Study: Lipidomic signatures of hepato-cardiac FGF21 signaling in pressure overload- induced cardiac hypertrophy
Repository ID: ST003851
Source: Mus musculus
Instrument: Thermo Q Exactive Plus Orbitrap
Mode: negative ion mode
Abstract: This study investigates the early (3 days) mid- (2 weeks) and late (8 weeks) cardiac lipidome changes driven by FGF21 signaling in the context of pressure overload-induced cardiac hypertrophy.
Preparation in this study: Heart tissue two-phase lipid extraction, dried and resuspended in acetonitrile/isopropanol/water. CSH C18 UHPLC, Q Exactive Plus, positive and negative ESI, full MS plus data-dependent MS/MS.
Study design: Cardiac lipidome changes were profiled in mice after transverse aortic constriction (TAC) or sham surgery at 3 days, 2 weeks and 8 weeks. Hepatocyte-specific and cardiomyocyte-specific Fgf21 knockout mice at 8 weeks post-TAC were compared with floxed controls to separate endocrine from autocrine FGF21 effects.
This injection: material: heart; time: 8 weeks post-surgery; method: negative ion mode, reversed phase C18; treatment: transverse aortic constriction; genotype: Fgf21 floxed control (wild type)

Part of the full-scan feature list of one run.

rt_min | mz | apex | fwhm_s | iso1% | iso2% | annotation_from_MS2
7.30 | 776.5241 | 1.4e7 | 8 | 47 | 12 | PE 39:6, C44H76NO8P [M-H]-
7.30 | 840.5766 | 2.0e6 | 11 | 55 | 16 |
7.30 | 824.5454 | 1.4e6 | 11 | 52 | - |
7.30 | 876.4495 | 6.8e5 | 8 | 54 | 22 |
7.32 | 740.5248 | 1.1e7 | 9 | 44 | 11 |
7.32 | 325.1847 | 1.1e6 | 68 | - | - |
7.32 | 840.4494 | 5.8e5 | 9 | 54 | 16 |
7.32 | 855.5959 | 4.6e5 | 12 | 32 | - |
7.35 | 948.4100 | 9.2e5 | 9 | 82 | 109 |
7.35 | 944.4108 | 5.2e5 | 9 | 55 | - |
7.37 | 772.5297 | 6.6e7 | 10 | 52 | 14 | C45H76NO7P [M-H]-
7.37 | 872.4547 | 4.0e6 | 9 | 61 | 21 |
7.37 | 947.4104 | 7.8e5 | 9 | - | - |
7.41 | 200.8580 | 9.3e5 | 25 | - | - |
7.41 | 802.5402 | 6.8e5 | 12 | 45 | 12 | PE 41:7, C46H78NO8P [M-H]-
7.41 | 180.8584 | 5.8e5 | 17 | - | - |
7.41 | 921.4589 | 5.1e5 | 13 | 65 | 21 |
7.41 | 866.5927 | 4.9e5 | 10 | - | - |
7.41 | 174.8598 | 4.3e5 | 16 | - | - |
7.45 | 246.8237 | 4.9e5 | 21 | - | - |
7.49 | 812.5461 | 6.1e5 | 13 | 53 | 13 |
7.52 | 786.5666 | 2.7e6 | 10 | 50 | 13 | C43H81NO9P-
7.53 | 748.5299 | 4.8e6 | 9 | 49 | 12 |
7.54 | 764.5247 | 4.3e6 | 16 | 48 | 11 | PE 38:5, C43H76NO8P [M-H]-
7.55 | 812.5823 | 1.2e6 | 13 | 51 | 13 | C44H82NO7P [M+HCOO]-
7.55 | 859.5883 | 5.8e5 | 28 | - | - |
7.56 | 761.5350 | 5.3e5 | 9 | 42 | 14 | PG 35:1, C41H79O10P [M-H]-
7.62 | 816.5774 | 3.4e6 | 8 | 45 | 12 | PC 35:2, C43H82NO8P [M+HCOO]-
7.62 | 838.5979 | 2.4e6 | 8 | 48 | 13 |
7.62 | 848.5822 | 7.2e5 | 8 | 52 | 15 |
7.62 | 159.8926 | 5.8e5 | 16 | - | - |
7.62 | 156.8936 | 5.0e5 | 10 | - | - |
7.69 | 832.5509 | 2.3e6 | 10 | 51 | 13 |
7.71 | 854.5928 | 1.2e6 | 7 | 50 | 14 |
7.71 | 774.5456 | 1.2e6 | 10 | 47 | 15 |
7.71 | 204.9395 | 6.2e5 | 39 | - | - |
7.71 | 161.8928 | 5.2e5 | 26 | - | - |
7.72 | 162.8922 | 1.2e6 | 35 | - | - |
7.72 | 159.8925 | 8.8e5 | 15 | - | - |
7.72 | 160.8914 | 8.3e5 | 49 | - | - |
7.72 | 798.5451 | 7.6e5 | 8 | 66 | - |
7.72 | 188.8866 | 5.9e5 | 57 | - | - |
7.72 | 161.8843 | 5.5e5 | 31 | - | - |
7.72 | 164.8942 | 5.1e5 | 24 | - | - |
7.72 | 187.8877 | 5.0e5 | 49 | - | - |
7.72 | 158.8918 | 4.9e5 | 24 | - | - |
7.74 | 818.5715 | 1.6e6 | 10 | 56 | 18 |
7.75 | 878.5924 | 1.7e8 | 10 | 54 | 17 |
7.75 | 190.8873 | 9.1e5 | 31 | - | - |
7.75 | 156.8935 | 6.0e5 | 22 | - | - |
7.75 | 868.5645 | 4.6e5 | 12 | 40 | 44 |
7.78 | 788.5814 | 6.9e5 | 12 | - | - |
7.80 | 722.5136 | 3.2e7 | 8 | 43 | 11 |
7.80 | 822.4392 | 6.4e5 | 7 | - | - |
7.82 | 775.5975 | 5.2e6 | 9 | 46 | 12 |
7.84 | 904.6083 | 1.1e6 | 10 | 57 | 22 |
7.88 | 752.5239 | 1.6e6 | 8 | 47 | 13 | C42H76NO8P [M-H]-
7.89 | 748.5294 | 2.1e7 | 10 | 44 | 11 | C43H76NO7P [M-H]-
7.89 | 848.4545 | 6.4e5 | 7 | 51 | 18 |
7.90 | 766.5399 | 6.5e5 | 9 | 51 | 17 |
7.95 | 778.5614 | 3.3e7 | 9 | 46 | 11 |
7.95 | 760.5294 | 2.4e6 | 9 | 51 | 12 |
7.95 | 834.7649 | 4.5e5 | 10 | - | - |
7.97 | 159.8926 | 5.7e5 | 4 | - | - |
8.06 | 159.8926 | 5.8e5 | 5 | - | - |
8.06 | 854.5926 | 5.5e5 | 9 | - | - | PC 38:4, C46H84NO8P [M+HCOO]-
8.10 | 774.5454 | 3.1e6 | 11 | 51 | 14 | C45H78NO7P [M-H]-
8.11 | 156.8936 | 5.8e5 | 4 | - | - |
8.12 | 190.8873 | 7.4e5 | 10 | - | - |
8.17 | 804.5772 | 7.9e7 | 12 | 48 | - |
8.17 | 698.5137 | 8.0e6 | 7 | 44 | 9 |
8.17 | 801.6142 | 3.3e6 | 9 | 44 | 14 | SM 38:2;O2, C43H85N2O6P [M+HCOO]-
8.17 | 807.5855 | 1.8e6 | 12 | 16 | 3 |
8.17 | 202.9388 | 4.5e5 | 22 | - | - |
8.17 | 164.8943 | 4.4e5 | 11 | - | - |
8.18 | 744.5562 | 8.3e5 | 10 | 44 | 13 |
8.20 | 159.8926 | 6.7e5 | 11 | - | - |
8.20 | 156.8935 | 6.1e5 | 8 | - | - |
8.21 | 806.5828 | 1.0e7 | 11 | - | - |
8.21 | 162.8922 | 9.5e5 | 28 | - | - |
8.21 | 204.9395 | 6.8e5 | 6 | - | - |
8.21 | 187.8877 | 5.0e5 | 11 | - | - |
8.21 | 818.5708 | 4.9e5 | 8 | 59 | 21 |
8.22 | 728.5243 | 7.1e5 | 9 | 48 | 11 | PE 35:2, C40H76NO8P [M-H]-
8.24 | 750.5451 | 1.3e6 | 9 | 41 | 11 |
8.25 | 760.5294 | 5.7e6 | 10 | 47 | 12 | C44H76NO7P [M-H]-
8.30 | 582.5107 | 1.9e6 | 8 | 38 | 7 |
8.39 | 854.5920 | 4.8e7 | 11 | 54 | 15 | PC 38:4, C46H84NO8P [M+HCOO]-
8.41 | 724.5293 | 1.7e6 | 17 | 46 | 13 | C41H76NO7P [M-H]-
8.41 | 794.5703 | 4.7e5 | 11 | - | - |
8.49 | 968.4203 | 1.9e6 | 14 | 47 | 43 |
8.49 | 906.4605 | 6.8e5 | 14 | 71 | 19 |
8.49 | 888.4713 | 5.6e5 | 12 | 37 | - |
8.50 | 790.5401 | 3.2e8 | 10 | 50 | 14 | C45H78NO8P [M-H]-
8.50 | 890.4649 | 9.1e6 | 13 | 56 | 18 |
8.50 | 966.4206 | 1.6e6 | 14 | 84 | - |
8.50 | 962.4208 | 1.1e6 | 14 | 46 | 67 |
8.51 | 965.4207 | 1.4e6 | 14 | - | - |
8.55 | 788.5456 | 1.2e6 | 6 | 44 | - |
8.56 | 880.6081 | 8.7e6 | 13 | 53 | 16 |
8.56 | 816.5554 | 4.8e6 | 7 | 51 | 15 |
8.67 | 748.5294 | 2.4e6 | 12 | 51 | - | C43H76NO7P [M-H]-
8.67 | 892.6085 | 7.7e5 | 8 | 54 | 18 | PC 41:6, C49H86NO8P [M+HCOO]-
8.68 | 775.5504 | 1.5e6 | 13 | 42 | 12 | PG 36:1, C42H81O10P [M-H]-
8.68 | 190.8873 | 5.2e5 | 12 | - | - |
8.68 | 156.8936 | 4.7e5 | 10 | - | - |
8.74 | 766.5403 | 4.8e5 | 10 | 52 | 14 |
8.75 | 862.5976 | 2.1e6 | 10 | 53 | 15 |
8.77 | 770.5717 | 4.6e5 | 12 | - | - |
8.79 | 830.5932 | 4.7e7 | 12 | 50 | 15 | PC 36:2, C44H84NO8P [M+HCOO]-
8.81 | 160.8915 | 5.9e5 | 27 | - | - |
8.82 | 162.8922 | 8.6e5 | 66 | - | - |
8.84 | 159.8926 | 6.1e5 | 35 | - | - |
8.84 | 204.9396 | 5.6e5 | 22 | - | - |
8.87 | 716.5247 | 3.3e6 | 12 | 42 | 10 | PE 34:1, C39H76NO8P [M-H]-
8.87 | 856.6087 | 1.0e6 | 13 | 51 | 17 | PC 38:3, C46H86NO8P [M+HCOO]-
8.87 | 156.8936 | 5.7e5 | 17 | - | - |
8.89 | 190.8874 | 6.5e5 | 15 | - | - |
8.95 | 736.5299 | 6.4e5 | 8 | 49 | 11 | C42H76NO7P [M-H]-
8.99 | 892.6086 | 3.7e6 | 11 | 54 | 16 | PC 41:6, C49H86NO8P [M+HCOO]-
9.06 | 789.6134 | 1.3e6 | 13 | 46 | - | SM 37:1;O2, C42H85N2O6P [M+HCOO]-
9.06 | 915.4697 | 5.8e5 | 16 | 61 | 20 |
9.06 | 938.4220 | 5.8e5 | 9 | - | - |
9.09 | 766.5404 | 8.2e7 | 10 | 48 | 12 |
9.09 | 866.4654 | 4.1e6 | 8 | 55 | 18 |
9.09 | 944.4209 | 1.0e6 | 9 | 44 | 37 |
9.09 | 942.4207 | 7.4e5 | 10 | 85 | - |
9.09 | 941.4211 | 6.7e5 | 10 | - | - |
9.12 | 180.8585 | 5.1e5 | 17 | - | - |
9.21 | 792.5563 | 1.1e7 | 9 | 49 | 12 |
9.22 | 246.8237 | 5.5e5 | 15 | - | - |
9.29 | 242.9057 | 4.9e5 | 11 | - | - |
9.30 | 804.5566 | 1.9e6 | 9 | 49 | 13 |
9.30 | 864.6140 | 8.4e5 | 11 | 60 | 16 | C49H87NO9P-
9.30 | 243.8993 | 6.0e5 | 7 | - | - |
9.30 | 160.8915 | 5.6e5 | 25 | - | - |
9.35 | 906.6248 | 6.6e5 | 10 | 54 | 18 | PC 42:6, C50H88NO8P [M+HCOO]-
9.37 | 159.8927 | 5.2e5 | 20 | - | - |
9.38 | 788.5825 | 3.5e6 | 10 | 47 | 13 |
9.43 | 880.6086 | 3.7e6 | 12 | 53 | 15 |
9.46 | 818.5926 | 1.1e6 | 21 | 51 | 14 |
9.49 | 815.6294 | 5.0e5 | 12 | 49 | 14 | SM 39:2;O2, C44H87N2O6P [M+HCOO]-
9.51 | 742.5405 | 2.4e7 | 11 | 44 | 11 |
9.51 | 842.4652 | 1.1e6 | 10 | 64 | 19 |
9.51 | 764.5823 | 7.3e5 | 19 | 60 | 15 | C41H83NO9P-
9.52 | 856.6081 | 3.6e6 | 13 | 49 | 16 | PC 38:3, C46H86NO8P [M+HCOO]-
9.57 | 946.4262 | 8.8e5 | 9 | 51 | 73 |
9.57 | 890.4653 | 4.9e5 | 10 | - | - |
9.58 | 774.5453 | 1.1e8 | 10 | 51 | 14 |
9.58 | 874.4703 | 7.3e6 | 9 | 59 | 19 |
9.58 | 750.5447 | 1.8e6 | 11 | 45 | 12 |
9.58 | 952.4257 | 1.6e6 | 11 | 48 | 39 |
9.58 | 950.4258 | 1.2e6 | 10 | 86 | - |
9.58 | 949.4260 | 1.1e6 | 10 | - | - |
9.58 | 768.5568 | 7.5e5 | 11 | 57 | 18 | C43H80NO8P [M-H]-
9.61 | 596.5264 | 9.7e6 | 8 | 37 | 9 |
9.61 | 325.1848 | 1.1e6 | 71 | - | - |
9.61 | 613.5163 | 1.1e6 | 9 | 34 | 9 |
9.61 | 745.6111 | 8.9e5 | 17 | 45 | - |
9.61 | 710.5039 | 6.0e5 | 9 | 50 | - |
9.61 | 780.5546 | 4.4e5 | 8 | 55 | - |
9.62 | 800.5607 | 2.1e6 | 10 | 49 | 15 | C47H80NO7P [M-H]-
9.62 | 923.4745 | 6.0e5 | 16 | 50 | 26 |
9.65 | 158.9743 | 2.1e6 | 279 | 4 | - |
9.65 | 325.1849 | 1.2e6 | 83 | - | - |
9.65 | 180.8584 | 5.1e5 | 19 | - | - |
9.69 | 159.8926 | 4.9e5 | 10 | - | - |
9.71 | 804.5562 | 8.5e6 | 10 | 53 | 14 | PE 41:6, C46H80NO8P [M-H]-
9.79 | 868.6088 | 1.5e6 | 13 | 50 | 16 | PC 39:4, C47H86NO8P [M+HCOO]-
9.82 | 790.5981 | 1.0e6 | 20 | 50 | - |
9.90 | 200.8581 | 1.8e6 | 41 | - | - |
9.90 | 243.8993 | 1.6e6 | 19 | 3 | 37 |
9.90 | 244.8971 | 1.1e6 | 20 | - | - |
9.90 | 242.9058 | 7.8e5 | 37 | - | - |
9.90 | 199.8503 | 6.4e5 | 35 | - | - |
9.90 | 201.8582 | 4.4e5 | 39 | - | - |
9.96 | 336.8564 | 5.5e5 | 41 | - | - |
9.97 | 198.9035 | 4.6e5 | 21 | - | - |
10.02 | 776.5615 | 3.6e6 | 10 | 48 | 13 | C45H80NO7P [M-H]-
10.03 | 246.8237 | 9.4e5 | 42 | - | - |
10.04 | 780.5560 | 5.5e5 | 11 | - | - |
10.08 | 244.8230 | 6.9e5 | 40 | - | - |
10.08 | 240.8251 | 5.9e5 | 40 | 8 | 8 |
10.09 | 243.8241 | 7.2e5 | 41 | - | - |
10.12 | 792.5564 | 1.2e7 | 11 | 49 | 12 | PE 40:5, C45H80NO8P [M-H]-
10.20 | 768.5561 | 3.4e6 | 10 | 42 | 12 |
10.20 | 700.5298 | 3.3e6 | 12 | 41 | 8 | C39H76NO7P [M-H]-
10.20 | 844.6090 | 1.3e6 | 14 | 55 | 17 | PC 37:2, C45H86NO8P [M+HCOO]-
10.33 | 750.5456 | 1.5e7 | 11 | 47 | 12 | C43H78NO7P [M-H]-
10.33 | 882.6244 | 1.1e6 | 12 | 58 | 17 |
10.39 | 906.6245 | 1.3e6 | 13 | 55 | 16 | PC 42:6, C50H88NO8P [M+HCOO]-
10.45 | 803.6299 | 1.7e7 | 13 | 48 | 13 | SM 38:1;O2, C43H87N2O6P [M+HCOO]-
10.45 | 776.5613 | 1.0e7 | 11 | 49 | 13 | C45H80NO7P [M-H]-
10.45 | 780.5558 | 2.2e6 | 11 | 46 | 12 |
10.45 | 829.6452 | 6.7e5 | 13 | - | - | SM 40:2;O2, C45H89N2O6P [M+HCOO]-
10.49 | 859.5885 | 7.9e5 | 40 | 60 | - |
10.60 | 204.9396 | 5.4e5 | 81 | - | - |
10.61 | 806.5930 | 4.5e6 | 13 | 49 | 14 |
10.66 | 243.8992 | 8.9e5 | 11 | - | - |
10.66 | 200.8581 | 8.6e5 | 15 | - | - |
10.71 | 156.8936 | 5.5e5 | 31 | - | - |
10.71 | 818.5719 | 5.2e5 | 10 | 53 | 14 | C47H82NO8P [M-H]-
10.83 | 855.6605 | 2.6e6 | 11 | 57 | 17 | SM 42:3;O2, C47H91N2O6P [M+HCOO]-
10.84 | 726.5454 | 6.2e6 | 11 | 45 | 11 | C41H78NO7P [M-H]-
10.89 | 752.5606 | 7.2e5 | 11 | 47 | - |
10.90 | 756.5557 | 4.6e5 | 12 | 52 | 12 |
10.92 | 832.6088 | 2.5e7 | 20 | 50 | 15 |
10.93 | 829.6456 | 3.1e6 | 14 | 51 | 15 | SM 40:2;O2, C45H89N2O6P [M+HCOO]-
10.99 | 778.5768 | 6.4e5 | 13 | 55 | - |
11.00 | 788.5610 | 1.1e6 | 11 | 50 | 14 |
11.01 | 156.8936 | 5.6e5 | 5 | - | - |
11.09 | 794.5717 | 1.6e6 | 11 | 47 | 13 |
11.10 | 156.8936 | 5.8e5 | 44 | - | - |
11.12 | 610.5420 | 9.0e5 | 10 | 39 | 10 |
11.17 | 818.5719 | 1.8e6 | 11 | 50 | 13 |
11.39 | 858.6242 | 1.4e6 | 21 | 60 | 17 | PC 38:2, C46H88NO8P [M+HCOO]-
11.39 | 718.5404 | 1.0e6 | 12 | 41 | 9 |
11.39 | 728.5614 | 6.2e5 | 12 | 42 | 12 |
11.51 | 776.5611 | 9.4e5 | 15 | 53 | 13 | C45H80NO7P [M-H]-
11.59 | 817.6454 | 1.0e6 | 14 | 44 | 14 | SM 39:1;O2, C44H89N2O6P [M+HCOO]-
11.59 | 199.8502 | 6.3e5 | 34 | - | - |
11.65 | 636.5581 | 8.5e5 | 9 | 40 | 9 |
11.69 | 159.8927 | 6.3e5 | 207 | - | - |
11.75 | 744.5564 | 6.1e6 | 13 | 42 | 10 |
11.78 | 200.8580 | 2.0e6 | 116 | - | - |
11.78 | 246.8237 | 1.2e6 | 115 | - | - |
11.78 | 243.8241 | 7.3e5 | 116 | - | - |
11.86 | 336.8563 | 5.8e5 | 111 | - | - |
11.90 | 199.8503 | 6.5e5 | 28 | - | - |
11.90 | 188.8867 | 4.6e5 | 218 | - | - |
11.98 | 843.6609 | 6.0e5 | 18 | 55 | - | SM 41:2;O2, C46H91N2O6P [M+HCOO]-
12.03 | 794.5718 | 6.9e5 | 12 | 48 | 15 | PE 40:4, C45H82NO8P [M-H]-
12.09 | 817.6456 | 4.3e6 | 16 | 50 | 12 |
12.18 | 770.5716 | 6.0e5 | 14 | 44 | 13 | C43H82NO8P [M-H]-
12.19 | 187.8878 | 4.5e5 | 213 | - | - |
12.22 | 162.8922 | 9.1e5 | 210 | - | - |
12.23 | 160.8915 | 6.8e5 | 217 | - | - |
12.25 | 156.8937 | 5.7e5 | 42 | - | - |
12.26 | 199.8502 | 6.6e5 | 6 | - | - |
12.28 | 242.9058 | 9.8e5 | 114 | - | - |
12.30 | 199.8502 | 6.6e5 | 14 | - | - |
12.38 | 190.8874 | 6.8e5 | 138 | - | - |
12.51 | 156.8936 | 5.5e5 | 3 | - | - |
12.52 | 201.8582 | 4.5e5 | 111 | - | - |
12.54 | 240.8251 | 6.7e5 | 114 | - | - |
12.60 | 778.5767 | 1.1e6 | 13 | 51 | - |
12.60 | 828.5925 | 7.0e5 | 13 | - | - |
12.61 | 802.5770 | 1.0e7 | 14 | 51 | 14 | C47H82NO7P [M-H]-
12.61 | 843.6607 | 1.3e6 | 19 | - | - | SM 41:2;O2, C46H91N2O6P [M+HCOO]-
12.61 | 846.6239 | 5.4e5 | 30 | - | - | PC 37:1, C45H88NO8P [M+HCOO]-
12.61 | 859.5884 | 4.8e5 | 16 | 59 | 22 |
12.64 | 325.1849 | 1.2e6 | 107 | - | - |
12.64 | 844.6640 | 6.7e5 | 18 | 31 | - |
12.66 | 204.9396 | 5.2e5 | 104 | - | - |
12.69 | 199.8502 | 5.9e5 | 14 | - | - |
12.77 | 156.8936 | 5.7e5 | 31 | - | - |
12.78 | 204.9396 | 4.9e5 | 8 | - | - |
12.83 | 199.8502 | 6.7e5 | 8 | - | - |
12.90 | 199.8502 | 6.8e5 | 6 | - | - |
12.92 | 217.8777 | 5.6e5 | 26 | - | - |
12.93 | 244.8230 | 7.4e5 | 114 | - | - |
12.98 | 199.8502 | 5.7e5 | 3 | - | - |
13.00 | 198.9035 | 1.5e6 | 18 | - | - |
13.02 | 244.8971 | 4.1e6 | 15 | 4 | 4 |
13.03 | 243.8993 | 8.5e6 | 13 | - | - |
13.03 | 245.8946 | 3.1e6 | 13 | - | - |
13.03 | 702.5453 | 9.2e5 | 7 | 45 | 11 | C39H78NO7P [M-H]-
13.04 | 247.8922 | 4.4e5 | 13 | - | - |
13.06 | 780.5926 | 7.0e5 | 6 | 44 | 12 |
13.10 | 158.0811 | 6.0e5 | 221 | - | - |
13.11 | 728.5613 | 4.3e6 | 6 | 42 | 10 | C41H79NO7P-
13.11 | 650.5739 | 7.4e5 | 4 | 47 | - |
13.11 | 758.5715 | 4.9e5 | 6 | 48 | - |
13.17 | 857.6760 | 5.0e7 | 6 | 54 | 15 | SM 42:2;O2, C47H93N2O6P [M+HCOO]-
13.17 | 778.5764 | 8.0e6 | 4 | 46 | 10 | C45H82NO7P [M-H]-
13.17 | 874.6661 | 1.1e6 | 6 | 68 | 17 |
13.17 | 797.6570 | 7.1e5 | 6 | 54 | - |
13.17 | 971.6532 | 6.4e5 | 4 | 61 | - |
13.17 | 609.5578 | 5.5e5 | 13 | - | - |
13.17 | 581.5269 | 4.5e5 | 20 | 36 | - |
13.18 | 804.5921 | 2.8e6 | 5 | 52 | 15 |
13.18 | 725.6422 | 7.8e5 | 6 | 38 | 17 |
13.18 | 797.6439 | 4.9e5 | 5 | - | - |
13.20 | 831.6608 | 8.4e7 | 5 | 51 | 15 |
13.20 | 848.6502 | 2.4e6 | 5 | 41 | 11 |
13.20 | 762.6009 | 2.1e6 | 7 | 38 | 11 |
13.20 | 745.6109 | 2.0e6 | 6 | 33 | 20 |
13.20 | 859.5879 | 1.4e6 | 10 | 52 | 20 |
13.20 | 771.6408 | 1.1e6 | 5 | 70 | - |
13.20 | 729.6160 | 9.6e5 | 13 | 56 | 18 |
13.20 | 945.6376 | 7.5e5 | 6 | 49 | 24 |
13.20 | 742.6320 | 7.2e5 | 6 | 43 | - |
13.20 | 843.5933 | 7.1e5 | 16 | 63 | 25 |
13.20 | 821.6317 | 6.0e5 | 6 | 59 | 56 |
13.20 | 771.6295 | 5.6e5 | 6 | - | - |
13.20 | 1027.8667 | 5.3e5 | 6 | 52 | 22 |
13.22 | 772.6331 | 4.5e5 | 7 | - | - |
13.24 | 834.6243 | 1.1e6 | 7 | 43 | 14 |
13.24 | 730.5766 | 5.9e5 | 5 | 50 | - |
13.28 | 860.6395 | 3.6e6 | 8 | 51 | 14 |
13.28 | 780.5922 | 2.0e6 | 4 | 54 | 15 |
13.28 | 178.8577 | 4.8e5 | 15 | - | - |
13.29 | 754.5765 | 5.4e6 | 4 | 46 | 11 |
13.31 | 806.6081 | 5.4e5 | 5 | 54 | - |
13.34 | 846.6027 | 4.9e5 | 4 | 51 | - | PE 44:6, C49H86NO8P [M-H]-
13.37 | 638.5739 | 1.0e7 | 5 | 41 | - |
13.37 | 655.5640 | 2.9e6 | 5 | 41 | - |
13.39 | 243.8993 | 6.0e6 | 11 | - | - |
13.39 | 245.8947 | 2.2e6 | 11 | - | - |
13.39 | 244.8970 | 1.2e6 | 10 | 11 | 8 |
13.39 | 756.5924 | 8.7e5 | 6 | 45 | - |
13.39 | 746.5719 | 6.0e5 | 5 | 40 | - |
13.39 | 198.9035 | 5.1e5 | 10 | - | - |
13.42 | 772.5873 | 3.5e6 | 5 | 44 | 12 | PE 38:1, C43H84NO8P [M-H]-
13.42 | 854.6741 | 1.1e6 | 5 | - | - |
13.42 | 200.8580 | 9.1e5 | 16 | - | - |
13.43 | 828.6585 | 2.6e6 | 5 | 54 | - |
13.43 | 845.6485 | 9.9e5 | 6 | - | - |
13.46 | 690.6051 | 3.7e6 | 4 | 48 | 10 |
13.46 | 859.6926 | 1.6e6 | 4 | 48 | 14 |
13.46 | 707.5954 | 1.3e6 | 4 | 37 | - |
13.47 | 664.5897 | 7.6e6 | 4 | 46 | 9 |
13.47 | 681.5795 | 2.4e6 | 4 | 44 | - |
13.47 | 833.6770 | 1.5e6 | 5 | 50 | 14 |
13.47 | 204.9396 | 6.2e5 | 38 | - | - |
13.47 | 778.5663 | 5.3e5 | 3 | 53 | - |
13.47 | 886.6557 | 5.0e5 | 7 | 52 | 23 |
13.51 | 822.6028 | 4.5e5 | 4 | 57 | - | C47H86NO8P [M-H]-
13.52 | 871.6920 | 6.8e5 | 5 | 56 | 15 | SM 43:2;O2, C48H95N2O6P [M+HCOO]-
13.55 | 845.6763 | 2.9e7 | 5 | 52 | 15 |
13.55 | 862.6661 | 1.4e6 | 6 | 47 | 14 |
13.55 | 959.6535 | 5.2e5 | 5 | 65 | 21 |
13.56 | 746.6058 | 5.4e5 | 29 | - | - |
13.61 | 830.6084 | 7.7e5 | 4 | 51 | - |
13.61 | 806.6082 | 5.2e5 | 4 | 46 | - |
13.65 | 246.8236 | 4.7e5 | 16 | - | - |
13.68 | 243.8993 | 8.1e6 | 14 | - | - |
13.68 | 245.8946 | 3.1e6 | 14 | - | - |
13.69 | 652.5895 | 1.6e6 | 4 | 41 | - |
13.69 | 669.5798 | 5.0e5 | 4 | 43 | - |
13.71 | 244.8970 | 2.2e6 | 12 | 7 | 3 |
13.71 | 198.9035 | 8.3e5 | 12 | - | - |
13.71 | 200.8580 | 7.8e5 | 17 | - | - |
13.71 | 730.5767 | 5.3e5 | 5 | 42 | - | C41H81NO7P-
13.72 | 756.5922 | 7.0e5 | 7 | 45 | 12 |
13.74 | 842.6739 | 1.1e6 | 3 | 45 | 13 |
13.78 | 678.6051 | 3.0e6 | 4 | 47 | 10 |
13.78 | 695.5952 | 1.1e6 | 4 | 40 | - |
13.84 | 973.6696 | 4.5e5 | 7 | 63 | 21 |
13.86 | 859.6921 | 2.4e7 | 5 | 53 | 15 |
13.86 | 876.6822 | 1.4e6 | 7 | 53 | 15 |
13.95 | 204.9396 | 7.2e5 | 28 | - | - |
13.97 | 692.6208 | 8.2e6 | 4 | 47 | 10 | C43H82NO5-
13.97 | 709.6108 | 2.6e6 | 4 | 43 | 10 |
13.97 | 158.9743 | 1.8e6 | 102 | - | - |
13.97 | 806.5980 | 5.9e5 | 4 | 60 | - |
14.00 | 666.6054 | 1.1e7 | 4 | 43 | 9 |
14.00 | 683.5951 | 2.9e6 | 4 | 44 | 10 |
14.00 | 780.5824 | 5.9e5 | 4 | 53 | - |
14.00 | 656.5763 | 5.0e5 | 3 | 48 | 29 |
14.01 | 856.6896 | 1.6e6 | 4 | 59 | 15 |
14.01 | 873.6797 | 5.7e5 | 4 | 46 | - |
14.08 | 692.6209 | 3.8e6 | 4 | 47 | 11 |
14.08 | 709.6109 | 1.3e6 | 4 | 41 | - |
14.12 | 204.9396 | 7.1e5 | 26 | - | - |
14.12 | 246.8236 | 5.6e5 | 55 | - | - |
14.13 | 156.8936 | 5.2e5 | 24 | - | - |
14.15 | 873.7080 | 9.1e5 | 7 | 55 | 15 |
14.28 | 697.6108 | 1.4e6 | 4 | 42 | 10 |
14.29 | 680.6208 | 5.7e6 | 4 | 44 | 10 |
14.30 | 1009.7492 | 1.1e6 | 5 | 63 | 28 | C58H106O11P-
14.31 | 243.8993 | 1.6e7 | 15 | - | - |
14.31 | 245.8946 | 6.1e6 | 13 | - | - |
14.31 | 244.8970 | 4.8e6 | 11 | 6 | 5 |
14.31 | 325.1849 | 2.4e6 | 88 | - | - |
14.31 | 198.9034 | 1.9e6 | 11 | - | - |
14.31 | 217.8776 | 1.5e6 | 7 | - | - |
14.31 | 200.8580 | 1.1e6 | 53 | - | - |
14.31 | 171.8842 | 9.8e5 | 6 | - | - |
14.31 | 1028.7704 | 9.2e5 | 4 | 70 | 27 |
14.31 | 247.8922 | 8.8e5 | 11 | - | - |
14.31 | 216.8797 | 7.1e5 | 6 | - | - |
14.31 | 190.8583 | 7.0e5 | 5 | - | - |
14.31 | 177.8589 | 5.0e5 | 50 | - | - |
14.31 | 199.8502 | 5.0e5 | 19 | - | - |
14.31 | 192.8554 | 4.9e5 | 5 | - | - |
14.31 | 219.8748 | 4.5e5 | 6 | - | - |
14.31 | 197.8513 | 4.4e5 | 6 | - | - |
14.42 | 201.9400 | 5.5e5 | 24 | - | - |
14.42 | 198.9409 | 4.7e5 | 87 | - | - |
14.43 | 156.8937 | 5.5e5 | 21 | - | - |
14.55 | 694.6366 | 6.1e6 | 4 | 45 | 11 |
14.55 | 711.6266 | 1.9e6 | 4 | 48 | 10 |
14.55 | 204.9396 | 7.0e5 | 17 | - | - |
14.55 | 808.6140 | 4.4e5 | 4 | 52 | 17 |
14.59 | 202.9388 | 5.1e5 | 86 | - | - |
14.71 | 179.8591 | 5.7e5 | 11 | - | - |
14.73 | 243.8994 | 1.5e7 | 5 | - | - |
14.73 | 245.8947 | 5.7e6 | 5 | - | - |
14.73 | 244.8971 | 3.7e6 | 5 | 6 | 7 |
